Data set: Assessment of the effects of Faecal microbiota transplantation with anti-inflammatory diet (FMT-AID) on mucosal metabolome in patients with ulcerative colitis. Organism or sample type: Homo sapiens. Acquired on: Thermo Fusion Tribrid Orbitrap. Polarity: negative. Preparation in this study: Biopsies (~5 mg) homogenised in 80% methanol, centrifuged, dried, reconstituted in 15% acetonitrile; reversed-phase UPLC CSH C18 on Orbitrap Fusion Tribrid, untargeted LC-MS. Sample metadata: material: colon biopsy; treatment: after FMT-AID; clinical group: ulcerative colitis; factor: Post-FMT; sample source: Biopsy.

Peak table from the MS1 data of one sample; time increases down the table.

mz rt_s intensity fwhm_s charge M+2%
191.108 538 1.2e4 9 - -
209.118 538 1.0e4 11 - -
225.113 540 7.5e4 9 - -
450.207 540 6.9e4 5 - -
297.077 540 5.1e4 7 - -
828.452 540 3.5e4 7 - -
154.990 540 3.4e4 7 - -
248.129 540 3.0e4 14 - -
257.049 540 3.0e4 66 - -
166.051 540 2.9e4 18 - -
287.150 540 2.6e4 11 - -
303.218 540 2.6e4 16 - -
379.140 540 1.9e4 20 - -
342.229 540 1.7e4 12 - -
183.103 540 1.7e4 55 - -
253.029 540 1.6e4 48 - -
341.115 540 1.5e4 20 - -
299.067 540 1.4e4 14 - -
399.203 540 1.1e4 25 - -
323.125 540 1.0e4 43 - -
272.187 542 1.4e5 7 - -
253.108 542 4.9e4 9 - -
376.234 542 4.4e4 7 - -
209.082 542 2.8e4 9 - -
299.044 542 2.7e4 30 - -
233.057 542 1.8e4 110 - -
301.166 542 1.7e4 14 - -
195.066 542 1.4e4 43 - -
322.887 542 1.4e4 91 - -
349.129 542 9.8e3 9 - -
418.235 544 1.3e5 7 1 -
483.235 544 8.3e4 7 - -
372.229 544 8.2e4 7 - -
299.023 544 4.1e4 7 - -
194.924 544 3.4e4 121 - -
283.155 544 2.8e4 20 - -
269.046 544 2.6e4 7 - -
377.124 544 2.2e4 23 - -
379.188 544 2.2e4 11 - -
102.933 544 1.7e4 96 - -
260.902 544 1.2e4 63 - -
251.093 545 1.3e5 9 - -
385.223 545 5.7e4 9 - -
158.978 545 5.0e4 130 - -
477.156 545 4.2e4 12 - -
261.088 545 3.3e4 18 - -
417.213 545 3.0e4 9 - -
281.176 545 1.9e4 9 - -
264.052 545 1.6e4 50 - -
295.134 545 1.5e4 7 - -
432.243 545 1.2e4 9 - -
393.172 545 1.2e4 12 - -
162.982 545 1.1e4 135 - -
148.939 545 1.1e4 71 - -
452.923 545 1.1e4 41 - -
330.899 545 1.0e4 43 - -
310.931 547 9.1e4 73 - -
169.087 547 8.8e4 15 - -
343.213 547 6.9e4 9 - -
246.075 547 3.0e4 82 - -
475.198 547 2.7e4 9 - -
223.134 547 2.6e4 14 - -
237.112 547 2.4e4 5 - -
384.936 547 2.3e4 46 - -
328.904 547 2.3e4 64 - -
446.906 547 2.0e4 50 - -
492.297 547 1.9e4 7 - -
104.954 547 1.6e4 66 - -
326.903 547 1.6e4 64 - -
259.192 547 1.5e4 21 - -
387.239 547 1.4e4 32 - -
485.215 549 1.7e5 7 - -
325.166 549 1.2e5 11 1 -
192.929 549 8.6e4 117 - -
173.118 549 7.6e4 9 - -
378.919 549 5.1e4 53 - -
345.171 549 4.6e4 5 - -
102.957 549 4.4e4 98 - -
265.087 549 4.2e4 7 - -
316.213 549 3.1e4 9 - -
372.902 549 2.2e4 92 - -
289.070 549 2.2e4 7 - -
203.129 549 1.8e4 23 - -
255.073 549 1.7e4 9 - -
375.275 549 1.6e4 32 - -
267.088 549 1.4e4 52 - -
262.912 549 1.3e4 69 - -
491.286 549 1.3e4 9 - -
373.260 549 1.3e4 12 - -
238.932 549 1.2e4 46 - -
232.932 549 1.2e4 59 - -
224.057 549 1.2e4 9 - -
404.053 549 1.1e4 18 - -
514.893 549 1.0e4 39 - -
237.113 551 1.4e5 7 - -
429.213 551 1.1e5 7 - -
248.961 551 1.1e5 73 - -
453.286 551 9.1e4 7 - -
431.171 551 8.6e4 7 - -
230.046 551 7.2e4 30 - -
